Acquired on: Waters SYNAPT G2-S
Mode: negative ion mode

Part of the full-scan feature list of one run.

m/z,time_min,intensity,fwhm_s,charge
256.900,12.82,2.5e2,95,-
383.181,12.82,2.5e2,28,-
121.029,12.87,3.6e2,36,-
271.060,12.87,3.4e2,36,-
773.785,12.87,1.6e2,41,-
292.982,12.95,3.5e2,40,-
311.197,12.95,2.5e2,35,-
340.999,12.95,2.3e2,100,-
224.997,12.95,2.0e2,67,-
820.685,13.01,3.4e2,25,-
265.948,13.01,2.8e2,53,-
137.891,13.01,2.3e2,31,-
846.732,13.01,2.0e2,49,-
183.011,13.09,7.5e2,32,-
196.023,13.09,3.4e2,36,-
279.159,13.15,7.5e2,35,-
333.933,13.15,3.5e2,51,-
847.710,13.15,2.2e2,20,-
144.044,13.15,2.2e2,36,-
720.762,13.22,1.6e3,16,1
379.150,13.22,1.3e3,36,1
293.175,13.22,1.0e3,56,1
129.975,13.22,7.1e2,88,-
558.795,13.22,6.5e2,20,-
553.846,13.22,5.4e2,15,-
145.923,13.22,5.3e2,15,-
237.943,13.22,3.7e2,40,-
307.190,13.22,3.4e2,51,-
600.769,13.22,3.2e2,212,-
763.752,13.22,2.5e2,28,-
444.886,13.22,2.1e2,23,-
500.834,13.28,1.9e3,23,-
652.778,13.28,1.5e3,12,1
814.759,13.28,1.2e3,12,-
196.945,13.28,1.1e3,28,-
321.206,13.28,9.9e2,24,-
432.849,13.28,9.9e2,15,-
789.754,13.28,9.6e2,12,-
790.747,13.28,9.2e2,15,1
778.721,13.28,9.0e2,15,-
820.695,13.28,8.9e2,12,-
486.860,13.28,8.9e2,12,-
594.830,13.28,8.3e2,12,-
668.751,13.28,8.3e2,15,-
542.818,13.28,8.3e2,15,-
626.776,13.28,8.2e2,20,-
280.904,13.28,8.0e2,40,-
570.820,13.28,7.6e2,15,-
128.960,13.28,6.8e2,12,-
474.834,13.28,6.3e2,15,-
334.915,13.28,6.2e2,20,-
638.802,13.28,6.2e2,15,-
502.833,13.28,6.1e2,20,-
823.744,13.28,6.0e2,12,-
606.859,13.28,5.8e2,20,-
848.708,13.28,5.6e2,28,-
425.250,13.28,5.4e2,20,-
350.888,13.28,5.3e2,15,-
805.725,13.28,5.2e2,12,-
712.732,13.28,4.5e2,15,-
822.696,13.28,3.7e2,51,-
239.065,13.28,3.6e2,56,-
212.908,13.28,3.4e2,15,-
748.769,13.28,2.9e2,20,-
448.825,13.28,2.3e2,68,-
799.785,13.28,2.2e2,20,-
325.179,13.34,1.0e3,33,-
458.858,13.34,9.7e2,24,-
612.799,13.34,5.1e2,20,-
135.894,13.34,4.4e2,81,-
102.934,13.42,1.6e3,20,-
114.989,13.42,8.1e2,25,-
326.899,13.42,5.7e2,63,-
194.904,13.48,1.5e3,36,-
136.862,13.48,1.0e3,21,-
191.945,13.48,8.8e2,12,-
136.909,13.48,4.0e2,31,-
388.868,13.48,2.9e2,16,-
447.803,13.48,2.2e2,20,-
245.065,13.56,1.7e3,20,2
164.927,13.56,1.2e3,16,-
168.988,13.56,1.2e3,28,-
221.840,13.56,1.1e3,13,-
225.058,13.56,6.7e2,24,-
184.876,13.56,5.5e2,23,-
379.191,13.56,3.8e2,16,-
295.829,13.56,2.6e2,28,-
246.073,13.62,1.9e3,20,2
287.607,13.62,1.1e3,16,-
225.895,13.62,8.1e2,23,-
149.994,13.62,7.7e2,20,-
185.883,13.62,7.7e2,20,-
231.049,13.62,6.7e2,16,-
173.870,13.62,6.4e2,20,-
229.872,13.62,6.2e2,31,-
191.933,13.62,4.4e2,23,-
137.898,13.62,4.0e2,12,-
311.830,13.62,3.7e2,23,-
471.102,13.62,3.2e2,20,-
274.856,13.62,2.4e2,33,-
263.863,13.69,1.4e3,33,1
149.907,13.69,1.1e3,28,-
365.878,13.69,9.6e2,23,-
167.917,13.69,7.9e2,33,-
232.057,13.69,7.5e2,16,-
323.850,13.69,7.0e2,39,-
342.821,13.69,5.2e2,20,-
550.789,13.69,4.8e2,20,-
443.823,13.69,4.4e2,16,-
375.838,13.69,4.3e2,28,-
531.743,13.69,4.2e2,16,-
410.807,13.69,4.2e2,24,-
279.854,13.69,4.1e2,36,-
416.840,13.69,3.7e2,23,-
215.866,13.69,3.7e2,20,-
576.743,13.69,2.9e2,28,-
469.778,13.69,2.1e2,28,-
231.869,13.69,2.1e2,36,-
230.866,13.69,1.9e2,33,-
199.939,13.69,1.8e2,20,-
452.805,13.69,1.6e2,41,-
424.810,13.75,1.6e3,28,-
307.851,13.75,1.6e3,28,1
207.929,13.75,1.4e3,48,-
135.901,13.75,1.4e3,20,-
143.935,13.75,1.3e3,24,-
218.866,13.75,8.1e2,20,-
291.879,13.75,7.5e2,20,-
161.925,13.75,7.3e2,39,-
206.971,13.75,7.0e2,31,-
294.826,13.75,6.8e2,28,-
278.850,13.75,6.4e2,36,-
233.928,13.75,5.3e2,36,-
395.774,13.75,5.2e2,20,-
469.767,13.75,5.2e2,12,-
407.808,13.75,5.0e2,24,-
271.871,13.75,4.4e2,39,-
162.932,13.75,3.8e2,31,-
346.837,13.75,3.7e2,20,-
605.746,13.75,3.6e2,28,-
354.829,13.75,3.6e2,24,-
595.685,13.75,3.5e2,33,-
285.905,13.75,2.9e2,39,-
495.730,13.75,2.8e2,33,-
203.902,13.75,2.8e2,12,-
500.775,13.75,2.6e2,20,-
592.715,13.75,2.5e2,36,-
392.774,13.75,1.9e2,43,-
488.819,13.81,1.3e3,24,-
350.854,13.81,1.1e3,20,-
240.902,13.81,8.2e2,39,-
482.802,13.81,7.2e2,28,-
492.796,13.81,6.4e2,56,-
418.838,13.81,6.0e2,44,-
117.936,13.81,5.9e2,44,-
211.906,13.81,5.8e2,28,-
459.822,13.81,4.3e2,28,-
290.883,13.81,3.3e2,35,-
241.897,13.81,3.3e2,28,-
247.891,13.81,3.0e2,28,-
414.782,13.81,3.0e2,23,-
439.810,13.81,2.6e2,28,-
193.916,13.81,2.6e2,56,-
388.795,13.81,2.5e2,23,-
776.621,13.81,2.5e2,24,-
250.836,13.81,2.3e2,36,-
187.880,13.81,2.2e2,67,-
190.873,13.81,1.9e2,20,-
227.882,13.81,1.7e2,67,-
453.809,13.81,1.7e2,36,-
279.863,13.81,1.1e2,35,-
163.940,13.89,6.3e2,44,-
463.762,13.89,4.9e2,24,-
359.865,13.89,4.6e2,24,-
241.881,13.89,4.5e2,67,-
556.806,13.89,4.3e2,28,-
191.935,13.89,3.5e2,28,-
196.912,13.89,3.0e2,31,-
307.886,13.89,2.9e2,20,-
456.783,13.89,2.9e2,28,-
275.901,13.89,2.2e2,36,-
660.700,13.89,2.0e2,36,-
264.860,13.89,1.5e2,28,-
371.895,13.94,8.0e2,60,-
427.851,13.94,4.2e2,36,-
425.812,13.94,3.2e2,35,-
102.942,13.94,2.5e2,35,-
437.842,13.94,2.4e2,35,-
178.978,13.94,2.3e2,51,-
243.878,14.02,1.2e3,47,-
365.881,14.02,1.0e3,28,-
353.847,14.02,4.9e2,44,-
478.765,14.02,2.4e2,31,-
624.791,14.02,2.4e2,39,-
385.868,14.02,1.6e2,44,-
237.905,14.08,5.2e2,52,-
245.859,14.08,3.3e2,39,-
272.878,14.08,3.2e2,24,-
582.763,14.08,2.2e2,51,-
574.747,14.08,2.0e2,41,-
426.794,14.08,1.5e2,47,-
493.800,14.08,1.4e2,23,-
440.880,14.16,1.8e2,47,-
254.913,14.22,3.7e2,23,-
507.800,14.22,2.2e2,24,-
533.823,14.22,2.1e2,43,-
236.928,14.27,3.2e2,52,-
459.830,14.35,3.5e2,20,-
313.843,14.35,2.0e2,44,-
137.024,14.35,1.8e2,31,-
359.869,14.41,2.8e2,31,-
427.854,14.54,2.2e2,28,-
398.854,14.73,1.9e2,32,-
